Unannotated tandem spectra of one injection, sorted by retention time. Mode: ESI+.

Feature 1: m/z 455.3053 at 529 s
<pre>
  95.084	6
  141.113	19
  158.962	6
  175.015	100
  193.023	13
  239.159	7
  291.114	7
  295.305	7
  392.290	7
  423.352	7
</pre>

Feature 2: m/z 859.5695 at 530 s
<pre>
  175.133	6
  190.012	6
  231.194	6
  315.152	8
  337.102	17
  441.296	100
  442.300	37
  443.306	8
  549.483	6
  857.677	7
</pre>

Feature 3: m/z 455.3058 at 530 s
<pre>
  107.082	5
  111.117	5
  125.095	5
  141.113	5
  175.015	100
  175.148	5
  176.016	14
  193.025	15
  206.880	5
  315.171	14
</pre>

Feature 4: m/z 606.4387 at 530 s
<pre>
  173.153	39
  262.115	61
  269.719	40
  365.132	96
  597.951	100
  598.453	64
  598.959	72
  599.454	36
  600.444	44
  603.461	38
</pre>

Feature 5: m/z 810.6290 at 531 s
<pre>
  145.120	100
  217.179	30
  289.238	21
  337.103	74
  338.110	17
  362.296	15
  365.131	19
  366.147	18
  433.341	16
  497.359	23
</pre>

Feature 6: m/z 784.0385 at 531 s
<pre>
  115.112	5
  173.151	9
  231.195	4
  365.135	100
  366.136	45
  367.139	6
  780.594	29
  781.094	38
  781.595	36
  782.097	12
</pre>

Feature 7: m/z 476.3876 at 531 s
<pre>
  125.098	63
  126.097	51
  143.106	100
  172.117	55
  337.096	37
  337.152	60
  423.358	41
  435.365	40
  441.368	47
  457.331	47
</pre>

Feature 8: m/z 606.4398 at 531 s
<pre>
  115.110	29
  173.151	35
  231.194	21
  298.736	17
  365.135	29
  366.135	26
  597.953	100
  598.456	88
  598.958	28
  600.435	30
</pre>

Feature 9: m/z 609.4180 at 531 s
<pre>
  117.089	20
  173.151	29
  423.359	31
  597.952	39
  598.455	37
  598.959	19
  600.930	28
  606.465	98
  606.969	100
  607.467	45
</pre>

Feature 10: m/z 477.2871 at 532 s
<pre>
  107.081	61
  125.095	64
  143.105	98
  172.113	48
  177.162	47
  241.154	67
  297.219	77
  337.102	56
  337.150	100
  423.379	47
</pre>

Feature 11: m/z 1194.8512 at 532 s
<pre>
  117.087	100
  173.154	79
  297.221	79
  364.951	79
  421.321	86
  485.060	89
  499.916	86
  579.398	93
  624.585	100
  1177.848	96
</pre>

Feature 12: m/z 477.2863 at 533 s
<pre>
  119.084	36
  123.113	32
  125.095	66
  143.104	100
  149.132	30
  175.011	23
  241.155	28
  259.235	27
  297.216	31
  337.159	36
</pre>

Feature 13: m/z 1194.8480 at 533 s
<pre>
  141.093	86
  173.155	82
  184.889	82
  217.074	82
  331.224	100
  339.306	86
  511.392	89
  611.458	86
  727.232	89
  856.269	89
</pre>

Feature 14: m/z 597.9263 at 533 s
<pre>
  115.110	73
  117.090	44
  141.112	82
  173.153	100
  175.135	37
  231.193	68
  233.171	29
  241.208	29
  269.718	30
  298.740	59
</pre>

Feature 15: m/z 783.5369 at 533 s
<pre>
  115.110	7
  117.090	4
  173.150	12
  231.192	4
  337.104	5
  365.135	100
  366.137	34
  780.593	69
  781.095	58
  781.597	33
</pre>

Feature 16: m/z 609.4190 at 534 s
<pre>
  115.110	11
  173.152	25
  597.954	28
  598.455	29
  598.958	11
  600.432	10
  606.466	100
  606.969	76
  607.417	8
  607.470	41
</pre>

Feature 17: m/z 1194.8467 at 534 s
<pre>
  115.110	100
  117.091	58
  157.102	34
  173.152	89
  337.097	50
  365.129	53
  430.862	35
  532.411	37
  535.401	50
  618.484	35
</pre>

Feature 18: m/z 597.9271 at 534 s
<pre>
  115.109	30
  141.113	53
  173.151	100
  175.129	32
  231.195	44
  233.172	63
  269.717	75
  270.216	40
  272.195	43
  298.736	52
</pre>

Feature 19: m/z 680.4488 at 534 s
<pre>
  251.047	13
  261.108	33
  337.104	60
  365.134	100
  366.138	24
  383.139	12
  439.202	21
  440.205	13
  663.448	59
  664.451	16
</pre>

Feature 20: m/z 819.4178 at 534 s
<pre>
  109.100	5
  113.087	5
  163.073	5
  337.105	10
  338.097	8
  365.133	100
  366.134	24
  367.138	9
  419.311	5
  481.358	5
</pre>

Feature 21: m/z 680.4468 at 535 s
<pre>
  261.107	39
  327.075	25
  337.103	91
  338.106	19
  365.134	100
  366.138	30
  383.138	25
  439.199	21
  663.451	72
  664.458	34
</pre>

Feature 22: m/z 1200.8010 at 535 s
<pre>
  107.967	17
  115.109	18
  551.318	17
  591.448	19
  607.394	16
  686.437	19
  1195.908	66
  1196.909	100
  1197.900	30
  1198.935	19
</pre>

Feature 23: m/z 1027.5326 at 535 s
<pre>
  365.133	100
  366.137	30
  367.138	5
  368.141	4
  496.270	3
  573.410	6
  663.447	3
  685.428	13
  686.434	5
  687.430	3
</pre>

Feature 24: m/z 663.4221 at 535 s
<pre>
  107.965	35
  142.114	36
  327.076	100
  328.077	38
  383.137	75
  439.200	91
  551.326	39
  607.397	50
  608.406	38
  661.468	33
</pre>

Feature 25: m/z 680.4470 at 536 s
<pre>
  261.108	17
  327.075	21
  337.102	28
  365.134	56
  366.135	22
  383.138	34
  439.202	31
  495.264	11
  663.451	100
  664.453	36
</pre>

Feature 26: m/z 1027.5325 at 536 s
<pre>
  365.133	100
  366.137	34
  367.139	7
  368.141	4
  496.258	4
  497.273	3
  552.314	3
  664.454	4
  685.437	14
  686.437	8
</pre>

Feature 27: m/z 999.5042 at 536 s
<pre>
  337.102	100
  338.104	22
  339.109	7
  441.205	3
  495.255	3
  497.256	3
  665.451	3
  685.433	17
  686.430	5
  687.442	3
</pre>

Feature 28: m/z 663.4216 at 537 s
<pre>
  233.076	20
  325.195	22
  327.077	99
  328.078	43
  383.138	100
  439.202	50
  440.206	20
  495.259	20
  607.389	79
  608.392	43
</pre>

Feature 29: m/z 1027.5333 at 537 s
<pre>
  365.134	100
  366.137	25
  367.143	4
  439.202	2
  496.273	3
  664.451	3
  665.466	4
  685.435	10
  686.433	6
</pre>

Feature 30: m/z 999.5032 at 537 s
<pre>
  337.103	100
  338.106	20
  339.109	3
  495.263	3
  496.263	3
  663.454	2
  664.457	2
  685.436	16
  686.437	8
  687.437	4
</pre>

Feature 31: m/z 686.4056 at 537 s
<pre>
  173.149	33
  177.124	48
  237.149	33
  264.178	33
  267.151	100
  384.143	37
  440.198	37
  464.857	31
  608.943	29
  665.461	65
</pre>

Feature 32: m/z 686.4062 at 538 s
<pre>
  99.084	47
  157.122	79
  237.104	44
  264.178	44
  267.154	67
  337.107	50
  365.132	55
  440.236	44
  665.459	100
  683.023	59
</pre>

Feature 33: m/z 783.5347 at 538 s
<pre>
  115.073	6
  115.109	10
  117.087	7
  173.153	15
  175.131	6
  365.132	100
  366.136	19
  780.593	72
  781.095	73
  781.595	59
</pre>

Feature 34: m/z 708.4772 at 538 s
<pre>
  327.080	9
  365.134	100
  366.138	26
  367.136	8
  383.136	14
  439.199	8
  495.259	14
  496.270	6
  663.454	18
  664.456	14
</pre>

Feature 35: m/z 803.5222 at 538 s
<pre>
  98.071	16
  112.085	24
  141.113	100
  365.131	20
  439.211	19
  465.359	13
  551.336	17
  733.500	40
  734.502	14
  801.555	17
</pre>

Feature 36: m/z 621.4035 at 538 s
<pre>
  145.119	58
  147.116	60
  173.150	100
  175.138	58
  195.141	58
  251.130	65
  261.108	73
  337.104	92
  367.172	73
  612.477	70
</pre>

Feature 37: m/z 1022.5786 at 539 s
<pre>
  365.134	100
  366.134	11
  439.201	19
  495.265	34
  496.264	22
  497.268	10
  551.327	20
  663.454	44
  664.457	20
  685.436	20
</pre>

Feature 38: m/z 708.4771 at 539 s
<pre>
  327.073	7
  365.134	100
  366.135	18
  367.138	5
  383.138	14
  439.203	22
  440.197	6
  495.269	6
  663.451	32
  664.461	7
</pre>

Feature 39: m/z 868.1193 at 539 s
<pre>
  115.112	100
  117.090	51
  173.155	83
  231.192	49
  233.174	48
  289.236	54
  337.104	81
  338.107	65
  365.126	45
  866.587	43
</pre>

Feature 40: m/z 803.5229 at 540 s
<pre>
  141.112	100
  145.098	8
  211.096	9
  233.175	9
  365.134	10
  495.269	21
  496.258	10
  551.335	9
  733.497	10
  799.919	9
</pre>

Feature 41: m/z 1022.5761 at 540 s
<pre>
  365.135	100
  366.137	10
  383.136	8
  439.199	25
  495.264	27
  496.270	14
  551.325	16
  663.453	54
  664.460	18
  685.431	12
</pre>

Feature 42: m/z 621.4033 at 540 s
<pre>
  173.157	63
  177.109	50
  233.173	100
  243.177	52
  283.144	60
  309.271	53
  330.161	55
  509.830	48
  619.490	53
  619.527	80
</pre>

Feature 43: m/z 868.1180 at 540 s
<pre>
  115.111	60
  117.090	32
  173.154	100
  175.135	47
  231.196	32
  261.102	27
  311.223	31
  337.100	97
  598.451	26
  864.719	29
</pre>

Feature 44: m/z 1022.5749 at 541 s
<pre>
  163.075	9
  365.134	100
  366.140	9
  439.204	12
  495.266	51
  496.271	12
  551.331	13
  663.454	27
  664.453	12
  685.432	7
</pre>

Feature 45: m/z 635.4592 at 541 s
<pre>
  115.109	51
  173.151	63
  233.176	66
  337.107	93
  345.232	51
  365.130	51
  626.977	73
  627.473	93
  632.582	49
  633.466	100
</pre>

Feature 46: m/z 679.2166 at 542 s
<pre>
  327.077	28
  337.104	53
  365.134	85
  366.139	22
  383.138	52
  384.141	15
  439.202	36
  495.264	18
  663.453	100
  664.457	51
</pre>

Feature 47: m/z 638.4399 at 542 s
<pre>
  231.192	12
  309.899	11
  337.099	18
  418.295	10
  626.974	12
  627.485	10
  629.452	18
  635.489	100
  635.989	63
  636.489	27
</pre>

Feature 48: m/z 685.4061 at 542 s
<pre>
  267.154	49
  327.072	38
  365.145	41
  384.139	45
  440.206	40
  441.213	36
  496.266	38
  664.459	100
  665.466	63
  683.024	36
</pre>

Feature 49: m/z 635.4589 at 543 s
<pre>
  115.111	38
  117.089	54
  173.149	35
  175.129	51
  231.202	44
  233.173	31
  298.736	31
  626.977	100
  627.471	87
  627.980	36
</pre>

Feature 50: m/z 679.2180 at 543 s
<pre>
  327.077	23
  337.104	43
  338.106	11
  365.133	100
  366.138	18
  383.138	37
  439.203	35
  495.266	14
  663.453	51
  664.454	23
</pre>

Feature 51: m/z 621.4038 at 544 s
<pre>
  155.125	68
  166.086	73
  226.950	65
  261.709	70
  269.710	68
  292.224	78
  356.771	68
  365.129	97
  618.440	100
  619.476	97
</pre>

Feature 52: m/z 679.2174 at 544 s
<pre>
  261.108	11
  327.076	10
  337.103	50
  338.106	14
  365.133	100
  366.139	22
  383.135	30
  439.202	18
  663.456	27
  664.457	16
</pre>

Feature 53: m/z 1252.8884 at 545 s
<pre>
  101.097	54
  173.148	100
  261.012	65
  266.867	54
  338.106	54
  365.138	51
  427.157	54
  805.331	54
  871.328	74
  982.477	56
</pre>

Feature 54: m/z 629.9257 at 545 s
<pre>
  115.112	33
  173.152	48
  231.194	41
  233.173	31
  289.234	28
  298.738	39
  330.237	24
  626.976	100
  627.477	56
  627.976	43
</pre>

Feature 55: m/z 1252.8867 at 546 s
<pre>
  115.110	100
  167.064	61
  173.152	77
  250.900	91
  277.143	59
  327.188	50
  333.160	50
  604.561	61
  630.438	50
  864.399	52
</pre>

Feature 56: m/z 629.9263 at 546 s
<pre>
  115.111	53
  173.152	81
  231.196	52
  233.172	41
  243.174	37
  269.719	53
  298.739	33
  626.975	100
  627.479	86
  627.972	40
</pre>

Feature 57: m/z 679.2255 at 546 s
<pre>
  261.106	4
  283.257	4
  327.072	9
  337.103	59
  338.108	7
  365.134	100
  366.137	23
  367.136	9
  440.195	4
  663.457	6
</pre>

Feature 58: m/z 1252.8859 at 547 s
<pre>
  97.062	40
  117.091	40
  173.151	100
  231.198	72
  325.952	53
  337.104	39
  365.136	63
  471.346	44
  635.435	44
  671.269	49
</pre>

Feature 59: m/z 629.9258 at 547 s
<pre>
  115.111	29
  173.151	100
  231.193	23
  233.174	35
  243.176	20
  298.740	45
  301.219	25
  626.979	62
  627.480	68
  627.977	35
</pre>

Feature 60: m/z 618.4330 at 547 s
<pre>
  117.088	38
  173.152	52
  233.172	46
  327.250	46
  337.097	38
  365.134	42
  366.136	44
  600.452	50
  616.434	52
  616.476	100
</pre>

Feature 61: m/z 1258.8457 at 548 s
<pre>
  173.152	45
  293.047	29
  531.453	30
  664.552	41
  695.466	41
  1253.959	51
  1254.954	100
  1255.965	65
  1256.838	38
  1256.953	54
</pre>

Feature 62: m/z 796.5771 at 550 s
<pre>
  133.085	11
  227.198	100
  228.200	9
  337.104	11
  365.140	12
  457.368	9
  623.735	7
  701.544	10
  793.583	7
  794.684	8
</pre>

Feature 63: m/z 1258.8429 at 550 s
<pre>
  185.121	38
  235.087	28
  337.184	27
  544.678	26
  619.428	27
  640.943	26
  1253.940	34
  1254.945	100
  1255.958	48
  1256.953	33
</pre>

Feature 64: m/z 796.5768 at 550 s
<pre>
  227.198	100
  228.203	34
  233.175	14
  255.225	13
  261.108	22
  337.108	27
  343.149	13
  365.135	24
  366.146	19
  793.540	15
</pre>

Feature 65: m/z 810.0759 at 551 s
<pre>
  173.154	5
  283.265	18
  365.134	100
  366.137	16
  465.369	10
  469.337	6
  535.485	6
  807.453	6
  808.461	8
  808.528	5
</pre>

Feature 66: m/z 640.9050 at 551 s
<pre>
  115.110	4
  309.274	3
  325.197	5
  365.131	5
  629.953	4
  636.987	3
  637.458	4
  637.966	100
  638.464	65
  638.967	31
</pre>

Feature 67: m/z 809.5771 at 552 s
<pre>
  115.075	6
  163.076	5
  233.170	6
  283.256	4
  337.099	6
  365.134	100
  366.136	17
  465.370	6
  598.454	4
  806.663	4
</pre>

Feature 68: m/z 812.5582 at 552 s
<pre>
  173.150	11
  175.139	8
  283.260	10
  365.134	100
  365.197	7
  366.137	29
  367.144	15
  809.607	25
  810.112	35
  810.611	18
</pre>

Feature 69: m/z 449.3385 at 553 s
<pre>
  141.164	100
  144.170	36
  149.023	93
  163.150	40
  167.034	53
  193.190	36
  311.283	44
  365.129	73
  366.130	89
  447.337	54
</pre>

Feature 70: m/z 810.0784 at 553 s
<pre>
  115.110	9
  117.088	6
  163.074	6
  173.155	9
  283.261	6
  365.134	100
  366.136	28
  367.139	6
  465.362	7
  808.535	6
</pre>

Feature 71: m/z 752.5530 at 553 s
<pre>
  227.198	100
  228.201	17
  229.200	7
  231.195	9
  255.232	10
  337.094	8
  365.127	19
  366.127	7
  749.584	7
  750.636	9
</pre>

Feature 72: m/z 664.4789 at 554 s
<pre>
  115.111	56
  117.089	75
  141.112	29
  173.158	30
  261.104	27
  271.189	27
  337.100	41
  365.131	100
  655.997	41
  656.991	35
</pre>

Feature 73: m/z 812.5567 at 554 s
<pre>
  173.150	6
  231.195	5
  337.103	4
  365.135	100
  366.138	32
  367.140	5
  469.324	6
  809.616	27
  810.115	18
  810.616	20
</pre>

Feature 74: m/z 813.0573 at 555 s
<pre>
  117.089	6
  173.152	5
  231.195	5
  337.102	7
  365.134	100
  366.137	29
  809.614	29
  810.114	39
  810.618	26
  811.114	12
</pre>

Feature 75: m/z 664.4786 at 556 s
<pre>
  115.110	45
  117.090	36
  173.152	72
  231.192	40
  337.103	24
  371.237	24
  655.996	100
  656.495	63
  657.001	40
  658.474	37
</pre>

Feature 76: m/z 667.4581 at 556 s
<pre>
  115.111	9
  117.090	6
  173.152	13
  233.170	6
  655.997	9
  656.496	8
  657.003	6
  664.511	100
  665.011	65
  665.510	49
</pre>

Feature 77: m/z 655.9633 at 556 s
<pre>
  115.110	47
  173.150	82
  231.193	32
  232.200	42
  233.080	27
  327.764	28
  337.103	36
  338.105	100
  411.362	54
  652.527	29
</pre>

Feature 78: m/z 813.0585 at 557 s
<pre>
  115.111	9
  117.090	6
  173.152	8
  233.172	6
  365.135	100
  366.137	30
  809.615	27
  810.117	39
  810.619	24
  811.124	10
</pre>

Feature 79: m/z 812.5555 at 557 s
<pre>
  115.110	7
  117.088	7
  173.153	11
  231.196	7
  233.173	7
  365.135	100
  366.137	22
  809.616	80
  810.115	90
  810.619	55
</pre>

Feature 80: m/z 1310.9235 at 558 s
<pre>
  115.109	56
  116.117	56
  117.095	58
  173.153	100
  175.127	51
  429.058	49
  440.666	49
  509.411	49
  815.127	49
  1308.966	62
</pre>

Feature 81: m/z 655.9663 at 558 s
<pre>
  115.109	33
  173.152	100
  175.127	26
  231.194	37
  233.173	45
  270.217	25
  298.740	25
  330.239	26
  337.101	31
  338.105	38
</pre>

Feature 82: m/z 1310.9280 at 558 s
<pre>
  115.110	83
  117.087	86
  138.063	37
  173.151	100
  337.106	63
  365.131	52
  413.296	34
  477.361	37
  504.666	42
  669.445	35
</pre>

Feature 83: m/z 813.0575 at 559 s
<pre>
  115.109	11
  117.090	10
  173.153	25
  365.135	100
  366.136	23
  499.340	12
  809.614	61
  810.116	85
  810.621	52
  811.115	26
</pre>

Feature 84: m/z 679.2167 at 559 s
<pre>
  233.080	5
  255.226	4
  283.259	6
  337.103	71
  338.104	8
  365.134	100
  366.138	22
  367.133	6
  676.615	4
  677.451	7
</pre>

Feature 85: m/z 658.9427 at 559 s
<pre>
  115.112	41
  173.151	80
  214.154	43
  233.175	38
  243.172	38
  298.736	54
  309.275	38
  655.995	100
  656.496	79
  657.003	50
</pre>

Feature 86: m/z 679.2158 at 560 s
<pre>
  233.076	2
  255.229	4
  283.261	3
  337.103	49
  338.108	12
  339.108	3
  365.134	100
  366.138	24
  367.139	3
  675.471	3
</pre>

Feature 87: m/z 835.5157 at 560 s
<pre>
  175.143	56
  319.228	57
  365.133	100
  365.795	56
  366.134	76
  431.350	63
  669.476	69
  709.415	57
  831.593	83
  832.602	63
</pre>

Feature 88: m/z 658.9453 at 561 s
<pre>
  115.111	32
  173.151	57
  231.193	37
  233.172	20
  243.175	21
  291.218	18
  298.737	29
  655.995	100
  656.498	94
  656.995	40
</pre>

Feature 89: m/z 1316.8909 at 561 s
<pre>
  116.112	24
  203.057	24
  233.186	24
  378.868	26
  415.323	24
  919.645	26
  1311.979	46
  1312.986	100
  1313.986	44
  1315.002	49
</pre>

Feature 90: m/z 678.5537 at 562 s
<pre>
  227.200	3
  255.232	9
  283.262	3
  297.269	3
  337.103	44
  338.108	11
  365.133	100
  366.137	22
  367.142	5
  675.466	3
</pre>

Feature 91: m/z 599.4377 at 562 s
<pre>
  105.068	15
  255.227	14
  267.230	11
  269.733	10
  277.178	11
  365.135	16
  411.361	100
  412.362	33
  413.365	11
  596.494	11
</pre>

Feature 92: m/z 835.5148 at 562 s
<pre>
  101.061	38
  112.047	42
  215.142	40
  264.185	38
  365.133	41
  522.562	38
  525.347	100
  709.396	52
  832.618	58
  833.573	51
</pre>

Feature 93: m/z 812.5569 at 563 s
<pre>
  115.110	10
  173.152	16
  175.132	5
  231.192	6
  291.216	5
  365.132	28
  366.137	10
  809.614	74
  810.117	100
  810.620	45
</pre>

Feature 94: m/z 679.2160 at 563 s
<pre>
  199.171	3
  255.231	6
  256.233	3
  283.264	4
  337.103	49
  338.108	11
  365.135	100
  366.138	23
  367.138	5
  677.571	3
</pre>

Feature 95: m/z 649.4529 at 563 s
<pre>
  173.153	6
  255.240	5
  337.103	100
  338.106	16
  365.131	3
  561.449	4
  646.597	4
  647.502	3
  647.546	5
  647.591	3
</pre>

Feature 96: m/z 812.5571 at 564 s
<pre>
  117.090	6
  173.151	11
  231.195	4
  233.173	4
  365.135	100
  366.138	27
  367.141	5
  809.616	96
  810.117	91
  810.619	46
</pre>

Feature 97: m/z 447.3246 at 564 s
<pre>
  141.159	6
  149.022	100
  150.025	11
  167.034	32
  168.037	6
  291.124	6
  307.189	10
  337.120	7
  357.237	6
  365.138	17
</pre>

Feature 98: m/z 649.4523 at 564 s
<pre>
  117.089	5
  255.228	5
  305.128	5
  337.104	100
  338.110	19
  561.445	6
  562.453	6
  646.484	8
  646.598	5
  647.426	6
</pre>

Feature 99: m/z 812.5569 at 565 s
<pre>
  115.110	11
  117.090	4
  173.153	11
  283.263	3
  365.135	87
  366.137	24
  367.139	4
  809.618	100
  810.119	92
  810.620	55
</pre>

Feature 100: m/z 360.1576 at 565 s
<pre>
  105.032	27
  163.075	100
  164.077	11
  189.947	2
  192.953	2
</pre>

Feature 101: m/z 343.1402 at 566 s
<pre>
  104.921	10
  105.033	43
  112.083	9
  163.074	100
  164.078	13
  215.107	10
  328.131	10
  340.406	10
  341.262	10
  341.353	12
</pre>

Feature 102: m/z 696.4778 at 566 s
<pre>
  115.111	12
  173.152	19
  175.129	16
  214.158	12
  365.130	27
  383.110	12
  685.520	23
  693.534	100
  694.035	95
  694.537	35
</pre>

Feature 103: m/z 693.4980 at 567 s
<pre>
  115.110	81
  117.089	53
  173.152	100
  175.131	43
  255.228	52
  685.011	60
  685.525	89
  686.022	51
  690.617	59
  691.634	43
</pre>

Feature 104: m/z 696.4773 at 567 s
<pre>
  117.091	9
  173.151	17
  233.178	8
  337.105	12
  365.133	13
  685.026	13
  685.523	10
  693.532	100
  694.032	92
  694.535	44
</pre>

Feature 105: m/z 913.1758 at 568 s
<pre>
  115.111	46
  117.090	93
  173.149	100
  255.228	43
  323.294	89
  337.097	42
  365.133	90
  369.251	48
  909.623	41
  909.685	49
</pre>

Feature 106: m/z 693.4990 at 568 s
<pre>
  115.110	76
  117.088	26
  173.153	100
  231.193	48
  269.717	21
  685.018	86
  685.519	97
  686.015	46
  690.622	20
  691.627	21
</pre>

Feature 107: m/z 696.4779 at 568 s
<pre>
  115.112	6
  173.152	11
  231.193	5
  233.174	5
  685.013	7
  685.520	8
  687.492	4
  693.531	100
  694.032	91
  694.530	38
</pre>

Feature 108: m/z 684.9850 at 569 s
<pre>
  115.110	32
  173.151	58
  174.153	32
  231.191	50
  269.717	42
  289.240	38
  365.132	100
  366.138	50
  598.952	42
  681.534	56
</pre>

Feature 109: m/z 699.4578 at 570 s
<pre>
  115.111	10
  117.088	6
  163.073	6
  173.154	6
  232.199	5
  687.993	5
  696.010	57
  696.509	100
  697.011	56
  697.513	17
</pre>

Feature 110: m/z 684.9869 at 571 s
<pre>
  115.111	39
  117.090	36
  173.151	100
  231.194	34
  233.170	28
  261.109	37
  295.154	28
  365.135	36
  366.135	29
  367.141	31
</pre>

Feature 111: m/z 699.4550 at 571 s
<pre>
  115.112	5
  163.075	4
  173.153	9
  243.178	4
  301.217	4
  688.001	5
  696.010	85
  696.511	100
  697.013	66
  697.513	15
</pre>

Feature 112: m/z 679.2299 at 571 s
<pre>
  117.091	3
  231.201	3
  337.104	44
  338.104	11
  365.135	100
  366.139	22
  367.137	6
  663.450	3
  676.602	3
  677.570	4
</pre>

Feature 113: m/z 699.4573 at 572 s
<pre>
  115.111	4
  163.075	2
  173.152	5
  343.152	2
  687.996	2
  696.009	61
  696.511	100
  697.013	47
  697.513	25
</pre>

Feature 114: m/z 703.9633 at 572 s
<pre>
  163.075	7
  227.196	3
  281.245	4
  283.262	12
  309.279	5
  343.155	4
  365.135	100
  366.136	15
  699.992	6
  700.487	3
</pre>

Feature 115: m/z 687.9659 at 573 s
<pre>
  115.110	37
  173.151	92
  231.196	43
  233.170	34
  298.736	32
  301.213	50
  365.140	26
  685.018	87
  685.518	100
  686.025	59
</pre>

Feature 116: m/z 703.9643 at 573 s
<pre>
  163.073	8
  281.248	4
  283.261	3
  309.275	4
  343.150	9
  360.179	3
  365.134	100
  366.136	21
  699.983	5
  701.559	4
</pre>

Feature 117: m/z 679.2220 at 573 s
<pre>
  173.152	3
  337.103	46
  338.106	12
  365.135	100
  366.138	21
  664.453	2
  676.598	3
  677.572	4
</pre>

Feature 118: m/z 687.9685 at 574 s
<pre>
  115.111	23
  173.153	50
  175.133	29
  231.191	36
  233.175	35
  241.193	26
  272.194	23
  685.015	100
  685.518	72
  686.017	36
</pre>

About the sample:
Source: Homo sapiens
Instrument: maXis
Sample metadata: material: skin swab
Title: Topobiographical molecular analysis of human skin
